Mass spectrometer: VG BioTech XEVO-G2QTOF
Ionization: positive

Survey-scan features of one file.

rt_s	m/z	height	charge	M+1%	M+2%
783	109.523	1.4e2	-	-	-
784	154.966	5.5e2	-	-	-
784	140.951	2.6e2	-	-	-
786	174.953	1.5e2	-	-	-
787	126.966	3.4e2	-	-	-
787	144.980	2.1e2	-	-	-
787	183.984	1.9e2	-	-	-
787	137.966	1.7e2	-	-	-
787	199.988	5.0e2	-	-	-
787	142.957	2.5e2	-	-	-
787	114.966	2.1e2	-	-	-
787	187.954	1.3e2	-	-	-
788	172.976	1.5e2	-	-	-
788	125.958	1.4e2	-	-	-
788	169.960	2.5e2	-	-	-
788	195.996	1.5e2	-	-	-
789	193.931	2.0e2	-	-	-
789	90.507	1.8e2	-	-	-
790	139.960	2.5e2	-	-	-
790	186.979	2.4e2	-	-	-
790	234.951	1.6e2	-	-	-
790	98.512	1.9e2	-	-	-
790	114.971	1.9e2	-	-	-
790	145.952	1.3e2	-	-	-
791	219.930	1.3e2	-	-	-
791	179.991	1.3e2	-	-	-
792	128.970	2.3e2	-	-	-
792	117.934	1.8e2	-	-	-
792	303.888	1.4e2	-	-	-
794	193.927	2.6e2	-	-	-
794	241.883	2.6e2	-	-	-
794	186.983	2.3e2	-	-	-
794	258.888	1.7e2	-	-	-
794	236.941	1.4e2	-	-	-
794	147.930	1.6e2	-	-	-
795	126.954	1.9e2	-	-	-
795	143.955	4.2e2	-	-	-
796	199.986	3.2e2	-	-	-
796	112.955	2.0e2	-	-	-
796	182.956	2.1e2	-	-	-
796	195.992	2.1e2	-	-	-
796	193.931	1.9e2	-	-	-
797	141.983	1.4e2	-	-	-
797	114.963	1.3e2	-	-	-
797	275.886	1.5e2	-	-	-
797	125.961	1.3e2	-	-	-
798	210.937	2.0e2	-	-	-
799	126.970	1.6e2	-	-	-
799	287.887	1.4e2	-	-	-
802	96.960	4.4e2	-	-	-
802	172.954	2.0e2	-	-	-
802	102.012	1.9e2	-	-	-
802	98.511	1.5e2	-	-	-
802	131.967	1.4e2	-	-	-
802	114.968	1.4e2	-	-	-
804	163.942	2.6e2	-	-	-
804	184.961	1.5e2	-	-	-
804	145.952	2.0e2	-	-	-
804	193.928	1.7e2	-	-	-
805	184.985	5.1e2	-	-	-
805	130.005	2.0e2	-	-	-
805	241.880	1.7e2	-	-	-
805	276.898	1.3e2	-	-	-
806	149.931	1.6e2	-	-	-
807	145.929	3.0e2	-	-	-
807	199.987	1.6e2	-	-	-
807	143.959	5.5e2	-	-	-
808	258.891	1.9e2	-	-	-
810	107.950	4.5e2	-	-	-
810	140.993	1.5e2	-	-	-
811	112.953	1.5e2	-	-	-
811	111.968	1.4e2	-	-	-
812	145.952	3.0e2	-	-	-
812	202.949	2.9e2	-	-	-
812	258.886	2.4e2	-	-	-
812	139.962	5.0e2	-	-	-
812	156.963	2.4e2	-	-	-
812	140.996	2.0e2	-	-	-
812	154.990	1.9e2	-	-	-
812	199.985	1.3e2	-	-	-
813	184.979	3.4e2	-	-	-
813	146.934	2.8e2	-	-	-
813	131.929	1.8e2	-	-	-
813	183.983	1.6e2	-	-	-
813	182.961	2.6e2	-	-	-
814	130.008	3.0e2	-	-	-
814	156.961	1.9e2	-	-	-
814	164.947	1.7e2	-	-	-
814	107.946	1.8e2	-	-	-
815	145.954	3.8e2	-	-	-
815	158.000	2.5e2	-	-	-
815	161.969	2.3e2	-	-	-
815	163.936	3.6e2	-	-	-
816	156.967	2.1e2	-	-	-
816	202.950	1.4e2	-	-	-
816	258.887	1.8e2	-	-	-
817	182.959	2.6e2	-	-	-
817	130.006	2.5e2	-	-	-
817	117.933	3.2e2	-	-	-
817	114.965	1.8e2	-	-	-
819	154.963	2.1e2	-	-	-
820	100.931	1.9e2	-	-	-
820	106.993	1.7e2	-	-	-
820	258.884	1.6e2	-	-	-
821	157.999	2.0e2	-	-	-
821	154.966	1.6e2	-	-	-
821	161.970	2.3e2	-	-	-
821	169.967	1.3e2	-	-	-
821	139.964	3.5e2	-	-	-
822	193.928	1.7e2	-	-	-
823	184.985	4.9e2	-	-	-
823	116.945	1.3e2	-	-	-
823	156.966	2.7e2	-	-	-
823	164.949	2.2e2	-	-	-
824	107.947	1.4e2	-	-	-
824	223.063	1.6e2	-	-	-
824	186.976	1.3e2	-	-	-
824	142.960	5.4e2	-	-	-
825	89.939	1.9e2	-	-	-
825	131.931	1.3e2	-	-	-
825	140.995	1.9e2	-	-	-
825	183.988	1.7e2	-	-	-
825	246.864	1.6e2	-	-	-
826	193.932	1.4e2	-	-	-
828	145.930	2.5e2	-	-	-
829	147.929	1.3e2	-	-	-
829	258.887	2.5e2	1	23	-
829	100.929	2.2e2	-	-	-
829	154.989	1.7e2	-	-	-
829	149.934	1.3e2	-	-	-
830	187.963	2.4e2	-	-	-
830	163.939	5.8e2	-	-	-
830	186.958	5.6e2	-	-	-
830	136.952	3.8e2	-	-	-
830	142.965	2.8e2	-	-	-
830	99.969	1.4e2	-	-	-
830	106.992	1.4e2	-	-	-
830	97.968	4.9e2	-	-	-
830	143.956	3.5e2	-	-	-
830	182.961	2.2e2	-	-	-
831	116.946	1.9e2	-	-	-
831	235.869	1.6e2	-	-	-
831	119.942	1.5e2	-	-	-
831	158.002	2.8e2	-	-	-
831	153.129	1.4e2	-	-	-
832	154.966	1.8e2	-	-	-
832	131.973	1.6e2	-	-	-
832	186.981	1.8e2	-	-	-
834	130.006	1.7e2	-	-	-
835	100.933	1.7e2	-	-	-
837	107.948	3.5e2	-	-	-
837	145.955	1.6e2	-	-	-
837	193.924	1.3e2	-	-	-
837	184.986	2.3e2	-	-	-
837	235.869	1.9e2	-	-	-
837	117.938	1.8e2	-	-	-
837	193.931	1.4e2	-	-	-
838	149.931	1.3e2	-	-	-
838	102.012	1.3e2	-	-	-
838	114.966	1.3e2	-	-	-
839	187.966	1.7e2	-	-	-
839	154.990	1.6e2	-	-	-
840	164.947	3.0e2	-	-	-
840	223.070	1.5e2	-	-	-
840	153.123	1.3e2	-	-	-
840	263.863	1.5e2	-	-	-
841	146.934	2.9e2	-	-	-
841	161.969	2.0e2	-	-	-
841	139.963	5.3e2	-	-	-
841	145.928	3.1e2	-	-	-
841	160.972	1.3e2	-	-	-
842	187.960	1.6e2	-	-	-
843	131.973	1.5e2	-	-	-
843	158.000	2.2e2	-	-	-
843	130.010	2.2e2	-	-	-
844	142.958	4.0e2	-	-	-
844	258.885	1.9e2	-	-	-
844	149.932	1.3e2	-	-	-
844	146.938	4.0e2	-	-	-
844	184.984	2.6e2	-	-	-
844	145.954	1.8e2	-	-	-
846	145.934	2.3e2	-	-	-
846	136.953	3.0e2	-	-	-
846	100.932	1.4e2	-	-	-
847	89.942	1.3e2	-	-	-
847	164.948	2.6e2	-	-	-
847	184.992	1.4e2	-	-	-
848	241.881	1.6e2	-	-	-
848	145.957	1.4e2	-	-	-
849	149.932	1.5e2	-	-	-
849	117.934	3.1e2	-	-	-
849	153.127	1.3e2	-	-	-
849	186.974	1.6e2	-	-	-
850	106.991	2.0e2	-	-	-
850	184.988	1.5e2	-	-	-
850	114.967	1.7e2	-	-	-
851	241.885	2.0e2	-	-	-
851	187.965	1.7e2	-	-	-
852	182.962	1.8e2	-	-	-
852	136.949	1.9e2	-	-	-
